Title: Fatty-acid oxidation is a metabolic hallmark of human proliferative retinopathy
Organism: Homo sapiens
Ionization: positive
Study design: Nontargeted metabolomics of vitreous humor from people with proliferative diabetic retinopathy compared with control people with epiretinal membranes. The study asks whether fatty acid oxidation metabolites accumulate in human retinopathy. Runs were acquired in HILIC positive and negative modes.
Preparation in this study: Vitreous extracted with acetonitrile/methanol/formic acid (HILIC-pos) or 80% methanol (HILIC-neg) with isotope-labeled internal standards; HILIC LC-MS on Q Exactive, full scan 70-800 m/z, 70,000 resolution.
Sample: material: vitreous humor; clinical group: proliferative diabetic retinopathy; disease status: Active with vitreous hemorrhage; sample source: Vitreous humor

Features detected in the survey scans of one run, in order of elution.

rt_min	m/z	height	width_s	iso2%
0.33	152.017	1.2e5	2	-
0.35	170.027	1.5e6	2	-
0.35	214.095	1.2e6	3	-
0.36	116.107	4.9e5	3	-
0.37	273.254	1.5e5	9	-
0.38	118.065	1.0e6	15	-
0.38	144.982	2.9e5	29	-
0.39	135.102	8.6e5	24	-
0.39	146.980	1.0e5	36	-
0.40	184.986	1.1e5	11	-
0.40	107.967	9.9e4	9	-
0.41	163.133	1.1e6	49	-
0.42	89.071	1.8e5	72	-
0.43	182.985	1.7e5	11	-
0.43	142.123	1.5e5	72	-
0.44	125.986	1.7e5	8	-
0.44	167.013	1.2e5	8	-
0.48	173.081	1.9e5	58	-
0.48	214.084	1.1e5	13	-
0.52	130.086	1.6e5	40	-
0.53	234.134	1.3e5	62	-
0.53	85.076	1.2e5	5	-
0.59	124.087	1.3e6	15	-
0.60	217.107	1.7e6	39	-
0.61	83.060	1.2e6	17	-
0.61	85.076	1.9e5	2	-
0.62	114.091	1.7e6	7	-
0.65	140.107	1.1e6	19	-
0.68	214.084	1.1e5	12	-
0.70	85.076	8.3e5	2	-
0.70	123.079	6.7e5	2	-
0.70	81.045	2.5e5	2	-
0.70	110.071	2.3e5	2	-
0.73	114.091	1.7e6	7	-
0.75	223.988	8.8e5	17	-
0.77	124.087	1.8e6	4	-
0.78	74.096	1.5e6	4	-
0.81	85.076	2.5e5	3	-
0.88	83.060	1.7e6	32	-
0.88	123.079	5.1e5	3	-
0.88	85.076	5.0e5	2	-
0.88	82.053	4.6e5	4	-
0.88	250.178	1.4e5	34	-
0.89	214.084	1.1e5	15	-
0.94	223.988	1.0e6	37	-
0.94	118.065	8.5e5	31	-
0.96	182.962	1.9e5	35	-
0.96	200.972	1.7e5	67	-
0.96	224.988	1.0e5	66	-
0.98	140.107	1.3e6	19	-
0.99	85.076	5.4e5	2	-
0.99	82.053	3.3e5	9	-
0.99	110.071	1.5e5	9	-
0.99	214.094	1.0e5	28	-
1.00	214.085	1.2e5	8	-
1.02	140.107	1.2e6	14	-
1.02	74.096	1.1e6	25	-
1.03	85.076	3.3e5	3	-
1.05	232.986	2.5e5	7	-
1.10	250.988	1.6e5	14	-
1.10	265.004	1.1e5	18	-
1.13	369.352	2.4e5	5	-
1.16	421.081	3.2e5	5	-
1.16	85.076	2.9e5	2	-
1.16	82.053	1.5e5	3	-
1.17	124.087	1.7e6	5	-
1.18	96.044	4.9e5	7	-
1.21	228.196	1.0e6	56	-
1.22	338.342	1.7e5	47	-
1.22	364.342	1.4e5	4	-
1.23	85.076	2.6e5	4	-
1.24	123.079	4.3e5	2	-
1.24	110.071	2.6e5	3	-
1.25	268.970	1.1e5	7	-
1.25	214.085	1.0e5	7	-
1.27	217.107	1.1e6	9	-
1.29	123.092	6.9e5	63	-
1.30	218.987	1.3e5	7	-
1.32	140.107	1.3e6	6	-
1.33	214.084	1.1e5	6	-
1.36	123.079	1.9e5	3	-
1.37	217.107	9.7e5	4	-
1.37	385.179	1.1e5	5	-
1.38	118.065	8.0e5	4	-
1.40	371.163	1.2e5	7	-
1.41	357.147	1.1e5	8	-
1.42	274.023	1.5e5	10	-
1.42	452.395	1.1e5	5	-
1.43	217.107	1.1e6	7	-
1.43	82.053	5.1e5	4	-
1.43	123.079	4.8e5	4	-
1.43	85.076	4.6e5	2	-
1.43	110.071	1.6e5	2	-
1.43	300.960	1.5e5	8	-
1.43	173.081	1.2e5	5	-
1.44	110.060	1.7e5	6	-
1.44	214.084	1.1e5	13	-
1.46	140.107	1.2e6	10	-
1.50	123.092	6.8e5	30	-
1.51	223.988	8.7e5	8	-
